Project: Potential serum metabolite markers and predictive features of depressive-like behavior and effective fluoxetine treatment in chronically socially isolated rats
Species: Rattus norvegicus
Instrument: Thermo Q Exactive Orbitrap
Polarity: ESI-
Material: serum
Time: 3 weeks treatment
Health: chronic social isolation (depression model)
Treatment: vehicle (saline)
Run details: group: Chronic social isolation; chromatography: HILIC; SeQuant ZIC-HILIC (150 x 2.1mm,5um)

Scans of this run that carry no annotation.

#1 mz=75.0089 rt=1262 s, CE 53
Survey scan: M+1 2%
58.6528	11
75.0090	100

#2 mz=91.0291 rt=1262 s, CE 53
53.8030	26
54.5199	22
87.8304	26
91.0296	100

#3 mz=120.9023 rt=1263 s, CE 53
50.4902	76
52.9174	82
57.8430	81
79.6932	88
85.7666	90
86.6552	96
89.6073	87
90.8883	100
101.5539	100

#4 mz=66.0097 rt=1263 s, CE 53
52.3535	9
66.0097	100

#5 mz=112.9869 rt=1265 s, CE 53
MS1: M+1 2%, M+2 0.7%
51.3767	6
51.8541	6
55.0792	7
68.9957	100
88.4765	6

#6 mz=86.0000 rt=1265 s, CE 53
56.0410	39
62.0785	38
65.9084	35
86.0002	100

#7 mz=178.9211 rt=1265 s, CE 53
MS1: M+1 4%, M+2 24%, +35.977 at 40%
56.2822	46
57.9756	100
58.1459	52
60.2960	47
60.7459	47
64.8027	55
65.3988	47
73.8410	49
76.7210	49
78.6412	49
90.8269	54
98.4782	55
107.5118	55

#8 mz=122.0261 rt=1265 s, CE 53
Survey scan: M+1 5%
61.9882	65
91.9761	58
94.0304	47
122.0258	100

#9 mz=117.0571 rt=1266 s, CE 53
56.9991	31
57.0462	32
90.8701	37
91.9749	44
99.9266	100
117.0567	43

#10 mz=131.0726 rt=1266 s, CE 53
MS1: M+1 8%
52.3309	42
52.8160	33
55.7700	35
64.2050	42
85.0663	100
91.9769	55
125.7489	49

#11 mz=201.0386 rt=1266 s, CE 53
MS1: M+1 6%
61.6028	16
65.1116	17
68.6099	14
70.6831	17
87.2697	16
89.0249	100
93.0929	22
151.3505	22
161.5321	16

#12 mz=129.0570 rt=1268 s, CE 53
53.5940	36
59.1840	37
63.4896	37
70.5428	31
70.5553	33
84.9433	100
108.7134	37
